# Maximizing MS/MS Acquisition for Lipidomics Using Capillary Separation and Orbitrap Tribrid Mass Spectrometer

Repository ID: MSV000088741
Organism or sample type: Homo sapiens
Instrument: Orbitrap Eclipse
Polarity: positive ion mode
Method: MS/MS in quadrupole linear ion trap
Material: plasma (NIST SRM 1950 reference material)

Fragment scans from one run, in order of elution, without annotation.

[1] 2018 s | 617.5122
m_z <- c(81.074, 88.968, 95.026, 121.031, 263.168, 265.333, 280.118, 335.191, 339.314, 357.654, 358.032, 372.355, 385.116, 385.663, 386.131, 387.453, 400.268, 400.911, 426.943, 427.752, 441.699, 451.830, 459.843, 468.687, 469.871, 481.744, 484.866, 493.449, 508.768, 511.770, 512.175, 526.827, 553.850, 581.485, 599.234, 599.627)
ab <- c(130, 103, 175, 152, 315, 136, 168, 142, 147, 323, 179, 263, 103, 999, 283, 96, 407, 268, 261, 841, 106, 124, 109, 202, 923, 126, 135, 116, 146, 671, 139, 364, 802, 210, 96, 192)

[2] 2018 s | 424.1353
m_z <- c(56.933, 58.897, 69.048, 70.976, 79.920, 83.012, 88.950, 94.966, 99.022, 102.042, 109.034, 123.112, 141.958, 154.986, 157.033, 177.044, 211.236, 227.023, 239.199, 265.092, 274.885, 284.279, 285.754, 289.946, 313.125, 315.896, 341.902, 352.788, 353.716, 354.702, 356.870, 364.347, 379.268, 381.921, 389.432, 406.388)
ab <- c(174, 43, 33, 46, 33, 45, 157, 41, 999, 49, 65, 78, 67, 34, 54, 39, 36, 43, 142, 47, 35, 34, 32, 37, 37, 47, 43, 31, 545, 43, 36, 47, 40, 71, 81, 39)

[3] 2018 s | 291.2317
m_z <- c(56.936, 58.948, 69.060, 81.006, 83.038, 84.992, 88.944, 93.067, 95.073, 101.043, 105.059, 109.112, 119.140, 121.063, 123.002, 133.017, 135.025, 146.952, 148.991, 153.073, 160.999, 163.133, 175.089, 178.935, 196.976, 199.151, 202.969, 213.007, 214.957, 217.176, 231.041, 233.113, 245.199, 249.066, 255.091, 272.997)
ab <- c(741, 234, 195, 163, 236, 157, 201, 122, 234, 137, 448, 131, 127, 999, 469, 134, 218, 172, 233, 86, 109, 124, 165, 181, 523, 126, 211, 208, 83, 221, 170, 140, 200, 119, 191, 142)

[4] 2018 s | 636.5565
m_z <- c(80.997, 95.074, 147.032, 161.094, 184.041, 264.207, 266.300, 267.103, 278.274, 279.270, 337.078, 338.325, 338.817, 339.208, 340.219, 358.871, 364.324, 385.774, 392.997, 402.117, 469.083, 472.012, 497.604, 500.890, 513.715, 525.230, 539.728, 555.756, 581.157, 581.509, 602.367, 602.753, 619.533, 619.898, 620.205, 621.588)
ab <- c(97, 112, 83, 95, 210, 89, 130, 101, 999, 811, 524, 408, 93, 298, 232, 77, 73, 90, 154, 79, 79, 127, 88, 137, 104, 737, 88, 157, 775, 481, 267, 263, 350, 199, 96, 82)

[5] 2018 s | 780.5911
m_z <- c(71.003, 86.026, 146.965, 184.083, 264.235, 465.216, 575.542, 597.580, 656.672, 721.561)
ab <- c(25, 200, 382, 966, 28, 41, 335, 999, 35, 505)

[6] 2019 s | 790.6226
m_z <- c(184.083, 185.068, 186.105, 731.459, 731.780)
ab <- c(999, 224, 128, 24, 21)

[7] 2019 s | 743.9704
m_z <- c(184.153, 185.108, 354.848, 384.735, 400.681, 412.713, 413.054, 426.852, 427.735, 428.219, 428.917, 443.188, 454.721, 455.142, 468.856, 469.723, 484.429, 484.814, 496.014, 496.878, 503.828, 510.750, 511.911, 514.793, 515.971, 525.905, 537.842, 538.966, 539.772, 543.782, 554.834, 578.743, 603.542, 620.932, 659.655, 701.739)
ab <- c(529, 57, 52, 175, 67, 281, 86, 62, 259, 55, 62, 74, 429, 53, 45, 260, 53, 71, 51, 543, 54, 81, 999, 52, 90, 185, 131, 911, 49, 53, 99, 147, 52, 941, 56, 67)

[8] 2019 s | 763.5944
m_z <- c(184.057, 185.069, 186.106, 286.305, 639.528, 763.587)
ab <- c(999, 326, 202, 87, 21, 122)

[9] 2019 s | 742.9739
m_z <- c(183.998, 184.898, 301.003, 341.330, 370.817, 383.699, 398.882, 410.860, 411.860, 425.772, 426.743, 440.840, 441.746, 452.774, 453.414, 453.941, 467.846, 468.201, 468.840, 469.284, 482.926, 495.928, 510.369, 510.828, 513.722, 524.891, 537.691, 538.003, 538.435, 577.709, 578.090, 587.141, 601.235, 619.739, 620.112, 683.408)
ab <- c(999, 42, 29, 45, 30, 100, 57, 44, 217, 99, 139, 49, 44, 64, 43, 229, 37, 30, 54, 59, 70, 159, 61, 309, 32, 65, 138, 187, 39, 90, 47, 36, 29, 186, 118, 30)

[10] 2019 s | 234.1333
m_z <- c(54.924, 56.948, 57.902, 68.989, 83.028, 84.998, 87.949, 88.978, 98.994, 100.988, 105.104, 106.029, 108.096, 111.010, 121.979, 126.950, 128.936, 132.037, 135.906, 138.951, 147.035, 155.010, 173.008, 174.081, 176.152, 178.186, 199.090, 206.050, 216.070, 217.117)
ab <- c(91, 84, 35, 26, 107, 44, 30, 68, 43, 63, 32, 24, 20, 470, 52, 42, 35, 24, 44, 26, 84, 510, 919, 30, 25, 45, 59, 79, 72, 999)

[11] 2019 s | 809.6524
m_z <- c(146.977, 184.161, 185.098, 604.624, 625.577, 626.614, 750.600)
ab <- c(71, 999, 133, 55, 21, 281, 176)

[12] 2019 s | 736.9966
m_z <- c(124.900, 184.068, 285.303, 384.665, 401.135, 402.705, 426.860, 428.174, 449.269, 468.914, 469.284, 483.829, 485.582, 503.204, 508.740, 510.936, 515.091, 517.371, 525.857, 526.822, 536.804, 538.130, 542.910, 546.255, 549.557, 552.987, 564.667, 575.186, 599.276, 609.112, 616.844, 619.794, 657.697, 658.520, 658.970, 659.874)
ab <- c(328, 468, 293, 358, 197, 286, 686, 398, 186, 592, 195, 280, 340, 325, 242, 843, 400, 286, 190, 206, 240, 285, 379, 183, 232, 952, 208, 193, 183, 187, 832, 541, 207, 606, 999, 230)

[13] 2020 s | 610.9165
m_z <- c(73.019, 91.022, 167.054, 221.094, 222.003, 239.011, 240.115, 269.207, 285.022, 285.909, 298.865, 299.314, 299.966, 300.305, 313.186, 339.226, 355.056, 356.059, 356.874, 371.131, 372.049, 373.059, 384.340, 384.804, 399.845, 416.166, 416.469, 419.955, 426.936, 441.750, 462.808, 468.768, 510.802, 514.859, 542.728, 592.626)
ab <- c(109, 65, 55, 129, 109, 177, 51, 33, 226, 91, 142, 46, 72, 32, 79, 38, 480, 999, 41, 50, 33, 45, 32, 47, 44, 61, 32, 68, 78, 64, 51, 87, 106, 102, 32, 33)

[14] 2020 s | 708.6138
m_z <- c(71.011, 80.950, 83.003, 87.995, 95.124, 121.076, 122.850, 135.043, 147.062, 184.042, 185.140, 186.144, 239.231, 264.936, 295.148, 313.159, 375.355, 409.291, 411.324, 435.276, 435.710, 453.216, 463.391, 521.929, 525.603, 547.672, 551.500, 575.540, 575.923, 596.260, 603.590, 604.026, 637.393, 648.430, 649.431, 663.446)
ab <- c(72, 85, 51, 54, 126, 59, 44, 89, 50, 349, 69, 60, 78, 71, 74, 91, 57, 999, 535, 427, 113, 62, 66, 84, 49, 51, 118, 252, 101, 67, 370, 76, 70, 50, 61, 93)

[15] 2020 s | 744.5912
m_z <- c(85.999, 146.943, 184.114, 185.059, 540.822, 604.549, 621.484, 622.786)
ab <- c(29, 35, 999, 116, 21, 83, 132, 24)

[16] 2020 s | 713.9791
m_z <- c(354.270, 354.805, 356.093, 382.734, 396.700, 397.728, 398.759, 422.819, 423.839, 424.754, 425.283, 438.664, 439.737, 440.911, 466.868, 479.875, 481.794, 508.910, 512.547, 512.896, 513.604, 513.938, 518.615, 519.919, 520.888, 534.860, 535.865, 540.096, 541.010, 541.493, 562.260, 562.841, 576.836, 590.142, 601.636, 604.077)
ab <- c(78, 371, 71, 999, 120, 482, 104, 111, 210, 832, 237, 91, 297, 132, 876, 85, 462, 971, 183, 405, 94, 130, 81, 79, 75, 191, 74, 73, 388, 91, 160, 197, 443, 208, 94, 323)

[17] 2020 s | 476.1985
m_z <- c(88.111, 122.992, 141.991, 149.083, 149.993, 150.923, 167.060, 168.056, 168.939, 201.979, 222.039, 223.030, 224.088, 225.050, 225.903, 227.143, 228.122, 228.997, 239.114, 240.010, 241.224, 242.063, 294.935, 296.137, 296.977, 298.000, 298.960, 299.836, 300.755, 301.158, 301.994, 356.107, 356.909, 370.060, 372.104, 461.251)
ab <- c(208, 202, 999, 429, 320, 223, 385, 291, 183, 157, 545, 275, 302, 336, 500, 453, 309, 179, 241, 378, 159, 164, 149, 258, 232, 487, 163, 230, 148, 393, 476, 205, 190, 179, 503, 162)

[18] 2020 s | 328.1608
m_z <- c(56.932, 66.960, 68.004, 69.019, 72.961, 73.941, 82.967, 84.943, 90.103, 90.968, 95.014, 98.971, 111.031, 125.043, 135.077, 138.997, 148.026, 152.926, 154.146, 165.084, 221.049, 223.085, 225.042, 226.872, 227.207, 229.994, 233.872, 236.979, 239.014, 240.958, 251.918, 293.150, 310.159)
ab <- c(81, 22, 24, 24, 153, 24, 35, 42, 24, 92, 49, 158, 44, 22, 30, 38, 22, 58, 63, 21, 801, 29, 355, 27, 35, 20, 62, 23, 999, 26, 24, 64, 44)

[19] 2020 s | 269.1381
m_z <- c(42.924, 55.951, 56.943, 66.996, 68.976, 71.079, 84.998, 88.019, 99.027, 100.095, 102.067, 102.934, 109.062, 114.074, 121.117, 125.019, 126.119, 133.029, 135.042, 142.170, 143.008, 154.045, 155.088, 158.049, 161.067, 164.044, 183.084, 186.086, 196.033, 200.254, 212.886, 221.253, 228.029, 242.268, 252.033, 253.286)
ab <- c(193, 210, 671, 107, 255, 757, 139, 61, 999, 784, 64, 137, 245, 70, 92, 57, 103, 59, 110, 91, 90, 167, 59, 667, 61, 58, 94, 225, 60, 209, 100, 67, 158, 101, 142, 72)

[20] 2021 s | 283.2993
m_z <- c(54.946, 56.979, 69.017, 83.027, 88.100, 97.090, 142.036)
ab <- c(103, 61, 30, 28, 369, 21, 999)

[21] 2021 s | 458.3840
m_z <- c(70.905, 81.080, 88.069, 89.010, 97.082, 101.115, 109.076, 111.019, 113.093, 123.009, 124.884, 127.150, 133.030, 139.037, 153.071, 165.139, 177.048, 181.120, 185.233, 194.098, 199.029, 203.074, 217.186, 249.176, 257.307, 308.267, 308.808, 315.185, 338.274, 343.949, 358.978, 387.009, 402.146, 405.246, 416.873, 440.207)
ab <- c(80, 81, 210, 121, 50, 44, 257, 47, 35, 48, 72, 999, 72, 72, 126, 66, 50, 259, 164, 92, 231, 450, 60, 36, 68, 815, 52, 126, 55, 35, 69, 61, 62, 82, 61, 101)

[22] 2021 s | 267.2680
m_z <- c(54.938, 56.920, 67.025, 69.027, 71.029, 81.035, 83.063, 85.117, 95.074, 97.101, 101.045, 105.000, 107.083, 109.144, 111.059, 119.051, 121.092, 123.057, 133.085, 135.162, 137.136, 146.890, 149.025, 151.118, 153.015, 155.053, 162.996, 165.014, 169.031, 179.204, 193.035, 207.205, 211.125, 221.115, 225.143, 249.124)
ab <- c(157, 999, 83, 324, 143, 202, 208, 99, 452, 284, 105, 147, 108, 246, 204, 141, 234, 288, 129, 196, 165, 129, 214, 269, 134, 95, 114, 171, 142, 124, 141, 113, 100, 87, 158, 244)

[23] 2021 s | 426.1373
m_z <- c(56.931, 74.096, 81.003, 85.012, 85.975, 86.932, 99.111, 100.084, 101.088, 111.007, 121.085, 131.074, 141.996, 154.898, 184.046, 193.070, 199.067, 202.061, 229.021, 257.159, 270.997, 271.334, 322.039, 326.165, 336.219, 337.059, 343.828, 348.930, 355.953, 356.924, 370.169, 382.702, 384.060, 391.265, 397.684, 408.309)
ab <- c(85, 41, 39, 86, 50, 32, 76, 35, 277, 101, 38, 61, 64, 34, 64, 33, 43, 81, 238, 39, 249, 85, 34, 43, 39, 39, 32, 107, 999, 125, 89, 68, 174, 57, 36, 96)

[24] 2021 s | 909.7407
m_z <- c(86.068, 104.072, 124.968, 184.064, 185.041, 186.120, 187.057, 283.063, 305.837, 306.322, 306.938, 649.428, 824.818)
ab <- c(61, 54, 47, 999, 248, 223, 35, 35, 104, 43, 62, 21, 30)

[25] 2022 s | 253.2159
m_z <- c(54.931, 56.974, 66.928, 68.978, 71.092, 80.986, 91.078, 93.057, 95.056, 97.047, 98.960, 107.127, 111.103, 119.140, 123.031, 134.962, 137.125, 138.961, 141.013, 147.081, 149.004, 151.139, 155.091, 159.131, 161.142, 169.174, 175.018, 179.128, 193.138, 196.771, 197.104, 209.119, 211.074, 217.148, 225.049, 235.080)
ab <- c(75, 459, 114, 288, 315, 395, 62, 63, 552, 323, 941, 117, 96, 169, 429, 85, 196, 135, 594, 139, 82, 224, 182, 114, 102, 173, 129, 324, 115, 64, 999, 90, 301, 152, 170, 195)

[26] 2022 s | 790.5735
m_z <- c(86.120, 184.065, 185.036, 186.026, 607.520, 731.502)
ab <- c(46, 999, 215, 128, 27, 56)

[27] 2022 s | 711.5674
m_z <- c(71.020, 84.941, 94.992, 97.011, 109.013, 111.041, 146.957, 184.065, 200.788, 225.202, 227.082, 254.994, 268.176, 308.336, 343.154, 437.509, 449.062, 511.129, 543.374, 565.550, 569.478, 570.552, 581.114, 599.494, 600.377, 601.537, 640.310, 655.588, 693.603)
ab <- c(54, 29, 59, 61, 35, 37, 21, 33, 35, 23, 37, 20, 30, 36, 42, 39, 21, 24, 123, 27, 34, 999, 20, 887, 23, 26, 23, 277, 80)

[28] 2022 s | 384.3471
m_z <- c(57.014, 69.076, 70.961, 85.117, 95.128, 97.085, 101.987, 107.071, 111.086, 117.056, 123.151, 128.041, 197.010, 201.912, 247.190, 284.725, 293.131, 303.172, 321.280, 326.991, 327.865, 328.245, 338.279, 356.709, 357.426, 358.841, 367.268)
ab <- c(96, 42, 44, 21, 25, 57, 55, 28, 35, 33, 41, 21, 20, 33, 36, 28, 23, 25, 53, 50, 76, 141, 52, 999, 29, 33, 20)

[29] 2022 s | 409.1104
m_z <- c(57.073, 69.013, 71.065, 82.898, 85.078, 95.024, 97.125, 100.972, 109.134, 111.071, 123.154, 125.102, 135.174, 137.099, 161.022, 167.014, 197.041, 228.987, 230.803, 247.065, 259.016, 259.923, 271.069, 289.190, 305.240, 307.052, 333.853, 352.987, 373.355, 382.294, 391.196)
ab <- c(54, 52, 31, 25, 47, 38, 50, 35, 73, 42, 24, 29, 34, 41, 42, 40, 46, 999, 25, 26, 31, 22, 708, 21, 20, 31, 29, 96, 25, 48, 35)

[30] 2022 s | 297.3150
m_z <- c(57.002, 67.005, 69.083, 71.047, 73.022, 75.035, 78.976, 81.085, 83.032, 87.115, 91.038, 92.011, 93.031, 95.058, 96.986, 111.099, 121.080, 122.997, 133.085, 135.050, 139.102, 199.041, 203.124, 213.084, 225.079, 226.102, 227.036, 228.115, 228.971, 231.028, 236.997, 261.129, 266.957, 279.165, 281.101, 283.045)
ab <- c(215, 40, 185, 133, 247, 73, 55, 154, 117, 38, 245, 41, 99, 94, 196, 85, 109, 39, 48, 45, 37, 40, 38, 40, 331, 243, 999, 45, 197, 43, 42, 38, 37, 97, 127, 194)
